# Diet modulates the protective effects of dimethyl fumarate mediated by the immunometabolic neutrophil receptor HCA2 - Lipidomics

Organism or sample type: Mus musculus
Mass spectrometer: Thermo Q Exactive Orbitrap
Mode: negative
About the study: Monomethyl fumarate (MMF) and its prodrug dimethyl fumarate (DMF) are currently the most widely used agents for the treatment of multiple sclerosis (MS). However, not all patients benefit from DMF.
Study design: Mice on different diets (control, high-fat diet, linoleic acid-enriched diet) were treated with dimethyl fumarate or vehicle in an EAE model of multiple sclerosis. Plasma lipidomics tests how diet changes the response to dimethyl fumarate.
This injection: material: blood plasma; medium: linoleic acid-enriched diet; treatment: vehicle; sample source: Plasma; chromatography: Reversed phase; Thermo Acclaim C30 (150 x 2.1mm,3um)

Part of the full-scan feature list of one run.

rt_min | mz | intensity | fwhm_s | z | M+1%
8.56 | 944.563 | 9.5e5 | 15 | 1 | 56
8.56 | 764.546 | 5.9e5 | 11 | 1 | 34
8.56 | 1499.073 | 3.4e5 | 14 | - | -
8.56 | 890.593 | 2.4e5 | 19 | - | -
8.56 | 786.562 | 1.6e5 | 32 | - | -
8.62 | 909.550 | 6.0e5 | 14 | - | -
8.62 | 1547.097 | 5.2e5 | 14 | 1 | 68
8.62 | 1651.093 | 4.6e5 | 32 | - | -
8.62 | 836.581 | 3.3e5 | 18 | - | -
8.62 | 1591.079 | 1.7e5 | 14 | - | -
8.68 | 717.473 | 5.5e5 | 14 | - | -
8.68 | 2314.658 | 4.9e5 | 14 | 1 | 166
8.68 | 2381.658 | 2.9e5 | 33 | - | -
8.73 | 659.513 | 9.1e5 | 14 | - | -
8.73 | 713.560 | 8.0e5 | 18 | - | -
8.73 | 902.592 | 5.2e5 | 26 | 1 | 44
8.73 | 1694.079 | 3.3e5 | 18 | - | -
8.73 | 978.521 | 2.6e5 | 14 | - | -
8.73 | 2384.644 | 2.1e5 | 14 | - | -
8.73 | 2263.633 | 1.9e5 | 22 | - | -
8.80 | 1532.087 | 1.0e6 | 14 | 1 | 88
8.80 | 2408.646 | 9.7e5 | 14 | 1 | 60
8.80 | 2289.649 | 8.4e5 | 22 | 1 | 206
8.80 | 1565.204 | 5.0e5 | 18 | - | -
8.80 | 558.460 | 2.2e5 | 29 | - | -
8.80 | 2261.614 | 2.1e5 | 18 | - | -
8.86 | 816.532 | 1.2e6 | 15 | 1 | 51
8.86 | 1554.070 | 3.8e5 | 14 | 1 | 86
8.86 | 768.490 | 3.3e5 | 11 | - | -
8.86 | 1624.139 | 2.4e5 | 22 | - | -
8.92 | 1549.122 | 6.8e5 | 12 | - | -
8.92 | 536.505 | 5.3e5 | 26 | - | -
8.99 | 1498.106 | 1.2e6 | 14 | 1 | 92
8.99 | 1652.109 | 9.5e5 | 22 | 1 | 90
8.99 | 2293.660 | 6.2e5 | 22 | - | -
9.05 | 1604.141 | 9.0e5 | 18 | 1 | 64
9.05 | 1551.100 | 7.3e5 | 15 | 1 | 63
9.05 | 793.531 | 6.5e5 | 18 | - | -
9.05 | 2375.648 | 6.3e5 | 22 | - | -
9.05 | 884.565 | 3.2e5 | 26 | - | -
9.10 | 819.550 | 1.2e6 | 18 | - | -
9.10 | 559.473 | 9.2e5 | 18 | 1 | 33
9.10 | 257.525 | 8.9e5 | 15 | - | -
9.10 | 557.457 | 8.1e5 | 26 | - | -
9.10 | 794.532 | 7.7e5 | 18 | - | -
9.10 | 279.233 | 6.8e5 | 15 | - | -
9.10 | 2332.681 | 6.3e5 | 22 | - | -
9.10 | 802.705 | 5.2e5 | 18 | - | -
9.10 | 747.516 | 5.0e5 | 38 | - | -
9.10 | 1550.100 | 3.9e5 | 29 | - | -
9.10 | 260.415 | 2.7e5 | 18 | - | -
9.17 | 343.994 | 8.5e5 | 29 | - | -
9.17 | 834.564 | 5.9e5 | 19 | - | -
9.17 | 763.579 | 5.6e5 | 12 | - | -
9.17 | 260.527 | 3.7e5 | 18 | - | -
9.17 | 303.233 | 3.1e5 | 34 | - | -
9.17 | 2400.673 | 1.6e5 | 30 | 1 | 217
9.23 | 674.514 | 1.0e6 | 16 | - | -
9.23 | 872.602 | 9.9e5 | 19 | 1 | 38
9.23 | 848.544 | 8.2e5 | 19 | 1 | 39
9.23 | 2279.638 | 7.3e5 | 11 | - | -
9.23 | 818.546 | 6.7e5 | 15 | - | -
9.23 | 2255.641 | 3.4e5 | 34 | - | -
9.30 | 814.560 | 1.0e6 | 19 | 1 | 64
9.30 | 843.595 | 8.9e5 | 47 | - | -
9.30 | 2395.716 | 8.4e5 | 15 | 1 | 92
9.30 | 2437.689 | 7.1e5 | 11 | 1 | 113
9.30 | 877.579 | 6.5e5 | 15 | - | -
9.30 | 2411.669 | 6.4e5 | 26 | 1 | 167
9.30 | 2305.658 | 4.2e5 | 11 | - | -
9.30 | 2480.658 | 3.3e5 | 26 | - | -
9.30 | 2463.699 | 2.9e5 | 15 | - | -
9.36 | 964.551 | 1.0e6 | 18 | - | -
9.36 | 1548.100 | 8.7e5 | 18 | 1 | 94
9.36 | 832.511 | 8.2e5 | 15 | 1 | 49
9.36 | 2376.660 | 5.8e5 | 15 | - | -
9.36 | 1722.111 | 5.8e5 | 15 | 1 | 100
9.36 | 2378.666 | 5.7e5 | 19 | - | -
9.36 | 2402.666 | 3.2e5 | 40 | - | -
9.36 | 361.163 | 3.0e5 | 15 | - | -
9.36 | 2506.689 | 2.9e5 | 33 | 1 | 93
9.42 | 938.537 | 1.0e6 | 18 | 1 | 47
9.42 | 761.583 | 8.4e5 | 14 | - | -
9.42 | 873.555 | 4.0e5 | 33 | - | -
9.42 | 701.558 | 2.1e5 | 19 | - | -
9.48 | 1623.149 | 7.7e5 | 11 | 1 | 115
9.48 | 734.536 | 4.3e5 | 14 | - | -
9.48 | 1472.069 | 4.2e5 | 25 | 1 | 79
9.48 | 1679.131 | 3.5e5 | 26 | - | -
9.48 | 988.551 | 2.8e5 | 38 | - | -
9.54 | 2445.722 | 1.1e6 | 15 | 1 | 103
9.54 | 1498.083 | 1.0e6 | 14 | 1 | 84
9.54 | 1649.167 | 9.5e5 | 21 | 1 | 97
9.54 | 736.578 | 9.4e5 | 14 | - | -
9.54 | 811.620 | 9.2e5 | 14 | 1 | 47
9.54 | 2365.747 | 8.6e5 | 10 | - | -
9.54 | 1704.142 | 8.0e5 | 22 | 1 | 121
9.54 | 2419.717 | 7.6e5 | 15 | 1 | 121
9.54 | 1580.172 | 5.3e5 | 14 | - | -
9.54 | 769.502 | 3.8e5 | 33 | - | -
9.54 | 2392.755 | 3.6e5 | 15 | - | -
9.54 | 842.548 | 3.5e5 | 15 | - | -
9.54 | 1543.165 | 3.5e5 | 15 | - | -
9.54 | 896.602 | 3.3e5 | 18 | - | -
9.54 | 2514.706 | 2.7e5 | 21 | 1 | 100
9.54 | 1648.148 | 2.5e5 | 36 | - | -
9.54 | 2512.705 | 1.8e5 | 15 | - | -
9.54 | 2468.708 | 1.7e5 | 18 | - | -
9.59 | 2476.691 | 9.7e5 | 15 | 1 | 175
9.59 | 1574.135 | 8.0e5 | 18 | 1 | 91
9.59 | 1761.113 | 7.7e5 | 15 | 1 | 68
9.59 | 885.667 | 6.4e5 | 15 | - | -
9.59 | 828.643 | 5.9e5 | 25 | - | -
9.59 | 2500.690 | 5.2e5 | 15 | 1 | 126
9.59 | 1686.170 | 5.1e5 | 15 | 1 | 89
9.59 | 2524.695 | 4.8e5 | 18 | 1 | 108
9.59 | 771.564 | 4.7e5 | 15 | - | -
9.59 | 1602.067 | 4.3e5 | 14 | - | -
9.59 | 1598.136 | 4.2e5 | 18 | 1 | 100
9.59 | 2465.705 | 3.6e5 | 36 | 1 | 54
9.59 | 2487.704 | 3.5e5 | 15 | 1 | 119
9.59 | 1632.201 | 2.9e5 | 18 | - | -
9.59 | 911.572 | 2.8e5 | 28 | - | -
9.59 | 2462.694 | 2.4e5 | 32 | - | -
9.59 | 2471.732 | 2.3e5 | 15 | - | -
9.59 | 2450.701 | 2.3e5 | 18 | 1 | 175
9.65 | 1719.142 | 1.2e6 | 15 | 1 | 99
9.65 | 2555.670 | 9.0e5 | 15 | 1 | 131
9.65 | 1794.088 | 8.9e5 | 15 | 1 | 107
9.65 | 1631.106 | 7.1e5 | 26 | 1 | 117
9.65 | 2577.652 | 5.2e5 | 12 | 1 | 138
9.65 | 2520.672 | 3.6e5 | 18 | 1 | 126
9.65 | 2605.668 | 3.6e5 | 12 | - | -
9.65 | 2530.669 | 3.0e5 | 18 | - | -
9.65 | 2517.683 | 2.9e5 | 25 | - | -
9.65 | 2426.682 | 2.4e5 | 22 | 1 | 154
9.65 | 2602.657 | 2.3e5 | 22 | 1 | 168
9.65 | 967.554 | 2.2e5 | 18 | - | -
9.65 | 2544.670 | 2.1e5 | 28 | 1 | 195
9.65 | 2436.675 | 1.8e5 | 22 | - | -
9.65 | 2553.668 | 1.7e5 | 18 | - | -
9.72 | 819.579 | 5.4e5 | 22 | - | -
9.72 | 750.546 | 4.9e5 | 15 | - | -
9.72 | 1530.087 | 3.6e5 | 15 | - | -
9.72 | 1787.132 | 3.0e5 | 11 | - | -
9.72 | 1805.101 | 2.9e5 | 22 | 1 | 111
9.72 | 2589.669 | 1.2e5 | 18 | - | -
9.79 | 1021.525 | 6.3e5 | 22 | 1 | 54
9.79 | 756.519 | 5.8e5 | 14 | - | -
9.79 | 1600.150 | 4.7e5 | 28 | 1 | 88
9.79 | 947.584 | 4.0e5 | 32 | - | -
9.79 | 1625.158 | 3.9e5 | 32 | 1 | 92
9.79 | 782.534 | 3.8e5 | 14 | - | -
9.79 | 1730.156 | 3.4e5 | 36 | 1 | 110
9.79 | 676.529 | 3.0e5 | 18 | - | -
9.79 | 1832.118 | 2.6e5 | 14 | - | -
9.79 | 815.507 | 2.3e5 | 14 | - | -
9.79 | 858.549 | 2.1e5 | 22 | - | -
9.79 | 1089.513 | 2.0e5 | 17 | - | -
9.79 | 1711.100 | 1.7e5 | 45 | - | -
9.79 | 898.617 | 1.6e5 | 38 | - | -
9.83 | 1646.131 | 9.1e5 | 17 | 1 | 61
9.83 | 780.556 | 5.7e5 | 17 | - | -
9.83 | 851.630 | 3.9e5 | 13 | - | -
9.83 | 1740.129 | 3.3e5 | 25 | 1 | 50
9.83 | 799.534 | 3.1e5 | 13 | - | -
9.83 | 2532.684 | 2.1e5 | 36 | 1 | 100
9.83 | 1770.093 | 2.1e5 | 13 | - | -
9.83 | 2429.698 | 2.0e5 | 25 | - | -
9.83 | 2496.683 | 1.9e5 | 25 | - | -
9.83 | 1843.133 | 1.7e5 | 16 | - | -
9.83 | 2591.669 | 1.3e5 | 14 | - | -
9.89 | 997.526 | 8.2e5 | 16 | 1 | 56
9.89 | 848.603 | 7.6e5 | 16 | 1 | 49
9.89 | 990.568 | 6.5e5 | 34 | 1 | 53
9.89 | 1713.111 | 5.1e5 | 13 | 1 | 94
9.89 | 1065.514 | 4.5e5 | 13 | 1 | 49
9.89 | 908.564 | 3.9e5 | 13 | 1 | 56
9.89 | 1724.109 | 3.3e5 | 13 | 1 | 95
9.89 | 1781.100 | 3.0e5 | 13 | 1 | 89
9.89 | 702.545 | 2.3e5 | 27 | - | -
9.89 | 1849.085 | 1.7e5 | 13 | - | -
9.89 | 1875.094 | 1.3e5 | 17 | - | -
9.95 | 1058.556 | 3.1e5 | 23 | 1 | 50
9.95 | 1100.526 | 2.7e5 | 26 | - | -
9.95 | 938.536 | 2.7e5 | 19 | 1 | 59
9.95 | 933.582 | 1.5e5 | 16 | 1 | 89
10.00 | 832.513 | 1.1e6 | 12 | 1 | 51
10.00 | 762.567 | 1.0e6 | 34 | 1 | 46
10.00 | 900.501 | 4.9e5 | 12 | - | -
10.00 | 708.547 | 4.1e5 | 12 | - | -
10.00 | 808.513 | 3.1e5 | 38 | 1 | 57
10.00 | 1126.543 | 1.7e5 | 12 | - | -
10.00 | 1006.524 | 1.6e5 | 16 | - | -
10.00 | 1168.513 | 1.1e5 | 20 | - | -
10.05 | 361.163 | 4.6e5 | 36 | 1 | 22
10.05 | 816.517 | 3.0e5 | 23 | - | -
10.05 | 1020.539 | 3.0e5 | 13 | - | -
10.05 | 726.546 | 2.7e5 | 16 | - | -
10.05 | 405.189 | 1.4e5 | 16 | - | -
10.05 | 1550.114 | 1.2e5 | 16 | - | -
10.10 | 906.583 | 9.2e5 | 17 | 1 | 57
10.10 | 952.552 | 6.7e5 | 16 | - | -
10.10 | 672.498 | 3.8e5 | 20 | - | -
10.10 | 1736.130 | 3.8e5 | 12 | - | -
10.10 | 974.572 | 3.4e5 | 12 | - | -
10.10 | 826.599 | 1.8e5 | 12 | - | -
10.10 | 1720.150 | 1.8e5 | 18 | - | -
10.10 | 702.509 | 1.5e5 | 16 | - | -
10.16 | 778.570 | 1.0e6 | 12 | - | -
10.16 | 1596.158 | 9.9e5 | 14 | 1 | 97
10.16 | 806.536 | 9.9e5 | 17 | 1 | 58
10.16 | 790.540 | 7.9e5 | 17 | 1 | 57
10.16 | 1626.173 | 6.4e5 | 18 | 1 | 109
10.16 | 1668.144 | 6.2e5 | 14 | 1 | 114
10.16 | 1032.539 | 6.0e5 | 30 | 1 | 58
10.16 | 767.542 | 5.0e5 | 20 | - | -
10.16 | 1690.166 | 5.0e5 | 10 | 1 | 103
10.16 | 818.549 | 4.7e5 | 12 | 1 | 47
10.16 | 1694.161 | 4.0e5 | 27 | - | -
10.16 | 1816.113 | 3.5e5 | 18 | 1 | 114
10.16 | 786.530 | 2.4e5 | 18 | - | -
10.16 | 1758.152 | 2.3e5 | 12 | 1 | 102
10.16 | 794.536 | 2.2e5 | 14 | - | -
10.16 | 1842.131 | 1.8e5 | 36 | - | -
10.16 | 2478.723 | 1.7e5 | 17 | - | -
10.16 | 2476.739 | 1.3e5 | 17 | - | -
10.16 | 2519.686 | 9.4e4 | 19 | - | -
10.21 | 1707.160 | 1.1e6 | 24 | - | -
10.21 | 1748.128 | 1.0e6 | 18 | 1 | 96
10.21 | 2396.725 | 8.2e5 | 17 | - | -
10.21 | 752.524 | 7.8e5 | 13 | - | -
10.21 | 872.603 | 7.2e5 | 15 | 1 | 47
10.21 | 1507.093 | 6.5e5 | 15 | - | -
10.21 | 2463.709 | 5.4e5 | 15 | 1 | 125
10.21 | 2421.737 | 5.2e5 | 17 | - | -
10.21 | 910.580 | 5.0e5 | 20 | 1 | 50
10.21 | 771.565 | 4.6e5 | 11 | - | -
10.21 | 1774.144 | 4.4e5 | 20 | 1 | 97
10.21 | 1532.104 | 3.8e5 | 14 | 1 | 92
10.21 | 2531.700 | 3.6e5 | 15 | 1 | 99
10.21 | 2489.725 | 3.0e5 | 17 | 1 | 119
10.21 | 1558.109 | 2.8e5 | 27 | 1 | 89
10.21 | 1648.190 | 2.5e5 | 15 | - | -
10.21 | 2451.725 | 2.2e5 | 17 | - | -
10.21 | 2601.683 | 2.1e5 | 14 | - | -
10.21 | 2517.731 | 2.1e5 | 17 | - | -
10.21 | 2411.719 | 2.0e5 | 21 | - | -
10.21 | 858.605 | 1.9e5 | 20 | - | -
10.21 | 2433.746 | 1.5e5 | 13 | - | -
10.28 | 1650.169 | 5.4e5 | 28 | 1 | 102
10.28 | 1800.144 | 3.6e5 | 17 | 1 | 60
10.28 | 2583.721 | 2.6e5 | 13 | - | -
10.28 | 2542.732 | 1.9e5 | 17 | - | -
10.28 | 2462.739 | 1.3e5 | 17 | - | -
10.28 | 2501.737 | 1.2e5 | 15 | - | -
10.34 | 1014.567 | 1.2e6 | 11 | 1 | 62
10.34 | 2446.737 | 8.9e5 | 11 | 1 | 79
10.34 | 1716.200 | 5.7e5 | 11 | - | -
10.34 | 2471.747 | 5.5e5 | 15 | 1 | 128
10.34 | 2515.724 | 4.0e5 | 13 | - | -
10.34 | 1678.177 | 3.6e5 | 20 | 1 | 67
10.34 | 2513.723 | 3.4e5 | 17 | - | -
10.34 | 1630.125 | 2.5e5 | 34 | - | -
10.34 | 1676.187 | 1.9e5 | 17 | - | -
10.39 | 815.600 | 1.0e6 | 18 | - | -
10.39 | 1562.133 | 9.1e5 | 14 | 1 | 101
10.39 | 1609.189 | 8.6e5 | 22 | 1 | 108
10.39 | 1721.158 | 8.2e5 | 11 | - | -
10.39 | 1708.161 | 6.9e5 | 24 | 1 | 35
10.39 | 773.535 | 6.7e5 | 18 | - | -
10.39 | 728.560 | 6.2e5 | 14 | - | -
10.39 | 1656.141 | 4.7e5 | 11 | - | -
10.39 | 801.550 | 4.6e5 | 15 | - | -
10.39 | 782.571 | 3.5e5 | 39 | - | -
10.39 | 864.611 | 2.6e5 | 15 | - | -
10.39 | 1573.161 | 1.4e5 | 17 | - | -
10.45 | 1536.181 | 1.2e6 | 14 | - | -
10.45 | 1671.141 | 6.2e5 | 11 | - | -
10.45 | 2347.710 | 5.7e5 | 21 | 1 | 115
10.45 | 2366.705 | 4.5e5 | 25 | 1 | 73
10.52 | 2407.708 | 6.1e5 | 15 | 1 | 80
10.52 | 1509.010 | 5.9e5 | 11 | 1 | 61
10.52 | 2345.690 | 4.9e5 | 14 | - | -
10.52 | 1574.169 | 4.1e5 | 19 | - | -
10.57 | 795.550 | 1.1e6 | 18 | - | -
10.57 | 258.420 | 1.0e6 | 15 | - | -
10.57 | 258.197 | 9.3e5 | 15 | 3 | 61
10.57 | 1564.363 | 8.9e5 | 15 | - | -
10.57 | 796.545 | 8.9e5 | 19 | 1 | 44
10.57 | 281.248 | 7.5e5 | 18 | - | -
10.57 | 728.524 | 6.2e5 | 15 | - | -
10.57 | 1554.121 | 5.8e5 | 15 | 1 | 121
10.57 | 391.040 | 5.1e5 | 15 | - | -
10.57 | 391.291 | 4.8e5 | 15 | - | -
10.57 | 886.579 | 4.6e5 | 15 | - | -
10.57 | 673.482 | 4.3e5 | 15 | - | -
10.57 | 258.300 | 4.0e5 | 15 | - | -
10.57 | 1603.168 | 3.4e5 | 39 | 1 | 152
10.57 | 2339.740 | 3.3e5 | 15 | - | -
10.57 | 1646.160 | 2.7e5 | 25 | - | -
10.64 | 2417.720 | 8.8e5 | 18 | 1 | 141
10.64 | 821.565 | 6.5e5 | 21 | - | -
10.70 | 830.510 | 9.2e5 | 17 | - | -
10.70 | 940.552 | 6.9e5 | 28 | - | -
10.70 | 2445.740 | 5.7e5 | 10 | - | -
10.70 | 1582.147 | 3.7e5 | 18 | - | -
10.75 | 827.628 | 8.2e5 | 13 | 1 | 63
10.75 | 2441.726 | 5.0e5 | 9 | 1 | 127
10.75 | 808.551 | 4.3e5 | 27 | 1 | 55
10.75 | 1560.118 | 4.2e5 | 15 | - | -
10.75 | 2467.741 | 3.2e5 | 15 | 1 | 228
10.75 | 1551.120 | 2.8e5 | 15 | - | -
10.75 | 852.579 | 1.7e5 | 15 | - | -
10.81 | 854.482 | 1.2e6 | 12 | 1 | 47
10.81 | 801.609 | 1.1e6 | 15 | 1 | 56
10.81 | 1690.199 | 1.0e6 | 16 | 1 | 90
10.81 | 1610.136 | 9.1e5 | 12 | 1 | 76
10.81 | 2491.737 | 6.8e5 | 12 | 1 | 121
10.81 | 1600.129 | 6.7e5 | 12 | 1 | 94
10.81 | 854.727 | 4.8e5 | 12 | 1 | 51
10.81 | 741.590 | 3.3e5 | 12 | - | -
10.81 | 1629.187 | 3.1e5 | 12 | - | -
10.81 | 2499.776 | 2.4e5 | 12 | - | -
10.81 | 1689.186 | 2.3e5 | 12 | - | -
10.85 | 871.578 | 6.2e5 | 19 | - | -
10.85 | 795.518 | 5.6e5 | 16 | - | -
10.85 | 936.598 | 4.8e5 | 12 | - | -
10.85 | 1678.210 | 3.7e5 | 12 | 1 | 110
10.85 | 274.981 | 2.9e5 | 12 | - | -
10.90 | 814.596 | 9.7e5 | 19 | 1 | 45
10.90 | 864.612 | 8.5e5 | 16 | 1 | 61
10.90 | 2517.752 | 6.3e5 | 12 | 1 | 120
10.90 | 2561.733 | 3.0e5 | 16 | 1 | 77
10.90 | 1624.189 | 1.6e5 | 16 | - | -
10.95 | 690.508 | 4.7e5 | 13 | - | -
10.95 | 1776.157 | 3.4e5 | 16 | 1 | 130
11.02 | 1710.178 | 1.0e6 | 26 | - | -
11.02 | 1452.856 | 9.5e5 | 14 | - | -
11.02 | 853.645 | 8.4e5 | 17 | - | -
11.02 | 2495.758 | 7.2e5 | 20 | 1 | 80
11.02 | 1698.172 | 6.9e5 | 24 | 1 | 148
11.02 | 840.609 | 6.2e5 | 27 | - | -
11.02 | 2527.733 | 2.9e5 | 27 | - | -
11.02 | 269.646 | 1.9e5 | 19 | - | -
11.07 | 829.980 | 7.2e5 | 17 | - | -
11.07 | 832.233 | 5.0e5 | 17 | - | -
11.07 | 2485.757 | 4.6e5 | 21 | - | -
11.12 | 1616.406 | 1.0e6 | 13 | - | -
11.12 | 1606.156 | 9.7e5 | 19 | 1 | 69
11.12 | 1660.209 | 8.5e5 | 14 | 1 | 86
11.12 | 2288.707 | 7.7e5 | 13 | 1 | 74
11.12 | 774.547 | 7.2e5 | 17 | - | -
11.12 | 847.583 | 7.0e5 | 30 | - | -
11.12 | 2416.788 | 6.9e5 | 17 | 1 | 107
11.12 | 279.232 | 6.7e5 | 13 | - | -
11.12 | 404.298 | 6.5e5 | 13 | - | -
11.12 | 404.047 | 6.5e5 | 13 | 2 | 46
11.12 | 266.972 | 5.1e5 | 13 | - | -
11.12 | 724.531 | 4.4e5 | 23 | - | -
11.12 | 699.496 | 4.4e5 | 17 | - | -
11.12 | 872.605 | 4.1e5 | 19 | - | -
11.12 | 267.083 | 4.0e5 | 13 | - | -
11.12 | 266.860 | 4.0e5 | 13 | - | -
11.12 | 873.607 | 3.9e5 | 17 | - | -
11.12 | 267.314 | 3.2e5 | 13 | - | -
11.12 | 2392.747 | 2.9e5 | 19 | 1 | 90
11.12 | 2446.776 | 2.7e5 | 19 | - | -
11.12 | 274.534 | 1.5e5 | 19 | - | -
11.18 | 1528.127 | 6.5e5 | 23 | 1 | 102
11.18 | 2795.545 | 5.6e5 | 17 | - | -
11.18 | 283.264 | 2.4e5 | 17 | - | -
11.18 | 2313.716 | 1.9e5 | 33 | - | -
11.18 | 508.341 | 1.7e5 | 27 | - | -
11.18 | 274.645 | 1.0e5 | 19 | - | -
11.24 | 850.562 | 9.3e5 | 13 | 1 | 48
11.24 | 758.536 | 8.8e5 | 17 | 1 | 54
11.24 | 912.592 | 5.4e5 | 40 | - | -
11.24 | 838.557 | 2.6e5 | 36 | - | -
11.30 | 792.557 | 6.3e5 | 13 | 1 | 45
11.30 | 1391.927 | 4.5e5 | 13 | 1 | 81
11.30 | 1628.189 | 4.2e5 | 20 | 1 | 71
11.30 | 1604.182 | 3.8e5 | 46 | - | -
11.34 | 826.564 | 9.4e5 | 20 | 1 | 52
11.34 | 2407.706 | 7.9e5 | 10 | 1 | 47
11.34 | 834.565 | 7.6e5 | 17 | 1 | 56
11.34 | 2434.738 | 5.5e5 | 17 | 1 | 153
11.34 | 2537.733 | 4.6e5 | 33 | 1 | 139
11.34 | 784.552 | 3.8e5 | 17 | 1 | 53
11.34 | 778.563 | 2.1e5 | 34 | - | -
11.40 | 1717.144 | 1.1e6 | 14 | 1 | 94
11.40 | 1689.104 | 6.4e5 | 14 | 1 | 39
11.40 | 902.518 | 5.5e5 | 14 | 1 | 56
11.40 | 2502.725 | 3.1e5 | 14 | 1 | 138
11.40 | 2606.729 | 3.1e5 | 17 | 1 | 82
11.40 | 1658.156 | 2.6e5 | 20 | 1 | 111
11.40 | 829.580 | 2.3e5 | 34 | - | -
11.40 | 2474.696 | 2.3e5 | 14 | 1 | 147
11.40 | 782.569 | 2.3e5 | 14 | - | -
11.40 | 2444.752 | 1.7e5 | 14 | - | -
